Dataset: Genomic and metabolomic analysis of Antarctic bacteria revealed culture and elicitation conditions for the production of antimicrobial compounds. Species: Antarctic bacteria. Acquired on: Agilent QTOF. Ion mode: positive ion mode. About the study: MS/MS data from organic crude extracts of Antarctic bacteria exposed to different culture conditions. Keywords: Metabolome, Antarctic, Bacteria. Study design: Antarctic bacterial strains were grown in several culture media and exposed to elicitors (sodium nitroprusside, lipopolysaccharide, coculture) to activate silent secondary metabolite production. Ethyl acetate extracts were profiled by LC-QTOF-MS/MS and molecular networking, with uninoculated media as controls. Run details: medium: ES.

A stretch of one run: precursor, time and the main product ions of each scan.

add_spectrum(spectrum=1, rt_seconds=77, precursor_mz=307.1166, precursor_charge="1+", mz=[56.9652, 65.0379, 70.0219, 77.0400, 78.0390, 84.9522, 85.0743, 91.0490, 93.0485, 115.0539, 116.0471, 127.0498, 127.0620, 131.0690, 132.0716, 140.0566, 144.0773, 151.0467, 168.0567, 172.8664, 180.0802, 211.8705], h=[7, 15, 19, 8, 22, 11, 49, 100, 10, 28, 18, 19, 9, 14, 6, 8, 30, 21, 11, 13, 24, 16])

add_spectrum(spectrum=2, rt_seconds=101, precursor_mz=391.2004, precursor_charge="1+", mz=[53.0345, 57.0356, 65.0381, 69.0668, 77.0394, 79.0531, 91.0486, 93.0719, 105.0708, 116.9281, 127.0498, 142.0747, 158.0933, 168.0701, 169.0894, 193.9514, 219.1032, 232.9872, 238.0733, 240.1451, 322.1223, 345.2112], h=[33, 80, 100, 41, 42, 45, 36, 91, 32, 75, 37, 38, 75, 37, 52, 70, 42, 35, 34, 34, 73, 39])

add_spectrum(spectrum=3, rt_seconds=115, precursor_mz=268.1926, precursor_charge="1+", mz=[65.0306, 66.0390, 77.0296, 78.0297, 80.0397, 91.0435, 93.0475, 107.0484, 117.0429, 118.0520, 119.0562, 127.0426, 128.0456, 129.0561, 139.0388, 140.0389, 141.0565, 166.0454, 167.0540, 168.0598, 169.0640, 182.0786], h=[21, 46, 52, 15, 68, 100, 32, 40, 31, 83, 17, 17, 27, 17, 21, 16, 16, 37, 98, 81, 25, 20])

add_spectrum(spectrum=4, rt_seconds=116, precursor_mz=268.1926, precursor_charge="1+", mz=[51.0180, 65.0328, 66.0390, 77.0298, 80.0411, 89.0282, 91.0433, 93.0472, 106.0509, 107.0493, 115.0434, 117.0437, 118.0516, 128.0492, 129.0550, 139.0409, 166.0449, 167.0539, 168.0608, 169.0609, 182.0803, 183.0690], h=[14, 27, 27, 53, 24, 12, 50, 17, 13, 27, 14, 30, 52, 32, 12, 13, 42, 100, 92, 13, 11, 20])

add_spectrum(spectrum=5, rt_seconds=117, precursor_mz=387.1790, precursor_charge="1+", mz=[51.0161, 53.0320, 66.0368, 69.0261, 77.0302, 78.0342, 79.0457, 80.0506, 91.0445, 103.0429, 104.0466, 105.0585, 106.0601, 246.8342], h=[4, 5, 3, 3, 39, 3, 59, 2, 5, 22, 2, 100, 7, 2])

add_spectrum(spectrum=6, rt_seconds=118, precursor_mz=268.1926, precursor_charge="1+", mz=[65.0324, 66.0394, 77.0295, 78.0325, 79.0454, 80.0406, 91.0440, 93.0489, 107.0490, 115.0403, 117.0455, 118.0531, 129.0555, 139.0378, 166.0481, 167.0549, 168.0625, 169.0663, 181.0641, 182.0769, 183.0741, 184.0766], h=[20, 25, 44, 14, 15, 29, 81, 20, 27, 19, 24, 44, 16, 27, 29, 100, 33, 21, 15, 20, 28, 16])

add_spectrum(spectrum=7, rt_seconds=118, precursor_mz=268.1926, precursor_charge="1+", mz=[51.0163, 52.0199, 65.0314, 66.0391, 67.0470, 77.0300, 80.0416, 91.0301, 91.0439, 93.0496, 114.0261, 115.0423, 117.0466, 118.0510, 128.0455, 129.0519, 139.0382, 140.0441, 166.0445, 167.0527, 168.0613, 182.0825], h=[28, 14, 34, 31, 15, 94, 17, 18, 60, 30, 13, 18, 14, 63, 19, 23, 24, 37, 31, 100, 32, 14])

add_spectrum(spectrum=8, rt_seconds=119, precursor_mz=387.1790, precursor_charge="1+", mz=[51.0164, 53.0338, 69.0258, 77.0295, 78.0323, 79.0450, 80.0475, 91.0439, 103.0423, 105.0578, 106.0605], h=[6, 2, 5, 51, 8, 51, 3, 6, 20, 100, 5])

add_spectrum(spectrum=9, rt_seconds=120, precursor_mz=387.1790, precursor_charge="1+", mz=[51.0166, 55.0493, 65.0295, 69.0251, 77.0299, 78.0334, 79.0449, 80.0488, 91.0441, 93.0587, 103.0423, 104.0458, 105.0588, 106.0603], h=[3, 4, 2, 5, 53, 4, 37, 4, 6, 4, 20, 3, 100, 7])

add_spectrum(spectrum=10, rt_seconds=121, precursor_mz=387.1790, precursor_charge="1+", mz=[53.0317, 69.0244, 77.0297, 78.0340, 79.0452, 80.0464, 91.0445, 93.0594, 103.0424, 105.0577, 106.0600], h=[5, 3, 37, 2, 36, 4, 6, 5, 30, 100, 10])

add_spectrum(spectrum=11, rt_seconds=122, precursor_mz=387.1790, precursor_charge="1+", mz=[55.0474, 65.0311, 77.0301, 78.0337, 79.0452, 80.0474, 81.0251, 88.0106, 91.0423, 103.0430, 104.0474, 105.0573, 106.0604], h=[2, 4, 40, 4, 54, 3, 2, 3, 7, 20, 6, 100, 18])

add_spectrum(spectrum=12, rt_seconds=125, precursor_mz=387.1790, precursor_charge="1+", mz=[51.0175, 53.0316, 65.0310, 77.0302, 78.0343, 79.0457, 80.0482, 91.0431, 103.0424, 104.0470, 105.0583, 106.0625], h=[4, 3, 4, 34, 3, 39, 2, 8, 20, 4, 100, 7])

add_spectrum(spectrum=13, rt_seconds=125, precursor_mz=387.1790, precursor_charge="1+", mz=[51.0172, 77.0300, 78.0335, 79.0448, 80.0476, 91.0428, 103.0414, 104.0441, 105.0578, 106.0608], h=[3, 53, 4, 49, 3, 8, 17, 2, 100, 6])

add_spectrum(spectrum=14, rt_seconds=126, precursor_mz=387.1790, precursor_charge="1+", mz=[65.0298, 77.0304, 78.0307, 79.0452, 80.0494, 91.0440, 103.0432, 105.0585, 106.0604], h=[3, 41, 4, 36, 2, 9, 23, 100, 10])

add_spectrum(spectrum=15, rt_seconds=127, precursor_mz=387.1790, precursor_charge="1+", mz=[53.0342, 77.0294, 78.0334, 79.0452, 80.0473, 91.0440, 103.0432, 104.0520, 105.0583, 106.0618], h=[2, 24, 5, 39, 3, 7, 16, 3, 100, 7])

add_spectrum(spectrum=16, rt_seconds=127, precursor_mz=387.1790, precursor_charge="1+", mz=[51.0156, 65.0312, 77.0299, 78.0335, 79.0456, 80.0494, 91.0426, 92.0465, 103.0411, 104.0461, 105.0580, 106.0600], h=[5, 5, 54, 2, 49, 4, 7, 4, 21, 4, 100, 15])

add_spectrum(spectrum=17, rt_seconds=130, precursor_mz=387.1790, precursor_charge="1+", mz=[51.0167, 53.0316, 77.0293, 78.0333, 79.0462, 81.0364, 91.0429, 103.0424, 104.0447, 105.0577, 106.0615, 162.0733], h=[2, 2, 38, 6, 46, 2, 5, 21, 4, 100, 13, 2])

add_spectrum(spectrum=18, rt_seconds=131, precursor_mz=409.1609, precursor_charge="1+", mz=[55.0532, 67.0501, 69.0321, 74.9332, 88.0186, 105.0657, 109.0654, 121.0963, 128.0596, 134.1420, 137.1300, 185.1239, 235.0552, 264.1653, 370.9307, 379.1637], h=[65, 72, 51, 9, 19, 53, 22, 81, 65, 24, 100, 6, 24, 31, 41, 24])

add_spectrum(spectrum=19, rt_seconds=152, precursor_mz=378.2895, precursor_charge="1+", mz=[55.0540, 65.0384, 92.0513, 93.0564, 107.0611, 110.0938, 117.0408, 118.0525, 119.0579, 120.0618, 134.0698, 141.0676, 166.0618, 167.0712, 168.0786, 169.0804, 183.0895, 184.0984, 185.1024, 195.0912, 196.0961, 210.0987], h=[24, 5, 10, 23, 21, 3, 4, 5, 11, 3, 4, 4, 10, 100, 55, 4, 11, 59, 4, 10, 5, 3])

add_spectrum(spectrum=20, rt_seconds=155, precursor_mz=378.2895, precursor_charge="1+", mz=[55.0633, 65.0480, 71.0611, 77.0507, 92.0653, 93.0715, 106.0697, 107.0754, 108.0836, 110.1156, 117.0692, 118.0691, 119.0802, 133.0877, 167.0997, 168.1072, 169.1110, 180.1124, 183.1192, 184.1300, 185.1351, 195.1267], h=[57, 6, 4, 5, 6, 20, 4, 22, 5, 4, 6, 7, 16, 4, 100, 29, 7, 4, 24, 26, 9, 11])

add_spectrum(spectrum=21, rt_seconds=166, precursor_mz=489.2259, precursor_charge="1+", mz=[77.0377, 79.0534, 91.0526, 93.0293, 103.0533, 105.0693, 106.0719, 119.0473, 143.0689, 169.0801], h=[25, 15, 13, 2, 6, 100, 12, 6, 2, 2])

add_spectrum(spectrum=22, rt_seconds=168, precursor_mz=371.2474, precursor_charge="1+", mz=[156.0793, 157.0861, 158.0943, 182.0943, 184.1119, 185.1098, 325.1681, 339.1840, 340.1879, 341.1924], h=[2, 14, 3, 9, 11, 3, 7, 100, 30, 5])

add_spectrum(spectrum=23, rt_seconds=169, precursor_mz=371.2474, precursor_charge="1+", mz=[156.0773, 157.0882, 158.0932, 167.0680, 169.0815, 181.0858, 182.0930, 184.1111, 185.1122, 198.1253, 325.1659, 326.1722, 339.1861, 340.1886, 341.1911, 355.2166], h=[2, 14, 8, 2, 2, 3, 6, 19, 3, 3, 5, 3, 100, 22, 6, 3])

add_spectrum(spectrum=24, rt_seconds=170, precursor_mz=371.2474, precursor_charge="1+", mz=[93.0688, 157.0865, 158.0926, 159.0914, 167.0767, 182.0978, 184.1114, 185.1115, 198.1250, 199.1332, 323.1488, 325.1666, 326.1698, 339.1838, 340.1859, 341.1900, 355.2080], h=[2, 28, 8, 2, 3, 4, 11, 4, 3, 2, 3, 10, 2, 100, 19, 4, 3])

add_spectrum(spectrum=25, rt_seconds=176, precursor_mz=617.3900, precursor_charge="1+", mz=[57.0685, 69.0327, 69.0646, 91.0515, 135.1055, 155.0810, 157.0937, 183.0908, 195.0556, 198.0865, 201.0813, 203.1395, 219.0829, 230.1529, 232.0994, 233.1006, 266.1035, 267.1039, 276.1243, 324.1624, 372.2539, 495.7807], h=[31, 100, 27, 31, 61, 28, 40, 38, 32, 28, 50, 28, 37, 64, 47, 52, 59, 32, 59, 31, 39, 32])

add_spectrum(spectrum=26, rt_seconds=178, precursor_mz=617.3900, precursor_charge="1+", mz=[83.0470, 96.0890, 99.0455, 120.0869, 131.0807, 143.0836, 147.0996, 156.0416, 170.0955, 174.1225, 183.0854, 196.1157, 201.0948, 202.0884, 215.1291, 229.0790, 230.0830, 233.0930, 267.1075, 275.1214, 276.1239, 277.1243], h=[38, 58, 32, 27, 45, 29, 33, 27, 42, 31, 28, 49, 44, 41, 50, 33, 50, 32, 46, 45, 100, 45])

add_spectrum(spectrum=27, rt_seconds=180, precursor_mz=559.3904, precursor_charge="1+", mz=[157.0918, 158.0939, 170.0940, 172.1122, 175.1286, 184.1094, 198.1259, 199.1316, 200.1323, 214.1591, 341.1991, 355.2142, 356.2213, 357.2284, 371.2430, 372.2435, 498.2835, 499.2954, 514.3187, 515.3244, 528.3302, 529.3371], h=[13, 21, 10, 11, 11, 21, 100, 55, 12, 15, 22, 24, 26, 34, 87, 20, 12, 26, 55, 43, 26, 12])

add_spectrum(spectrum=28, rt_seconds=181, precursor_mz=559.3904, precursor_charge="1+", mz=[158.0928, 171.1019, 174.1256, 183.0973, 184.1092, 198.1245, 199.1327, 214.1624, 315.1740, 341.1992, 355.2129, 356.2184, 357.2264, 371.2434, 372.2456, 474.2886, 498.2855, 499.2906, 512.3046, 514.3167, 515.3221, 528.3330], h=[29, 20, 31, 16, 20, 100, 37, 33, 15, 25, 41, 26, 30, 64, 16, 15, 20, 19, 16, 55, 45, 30])
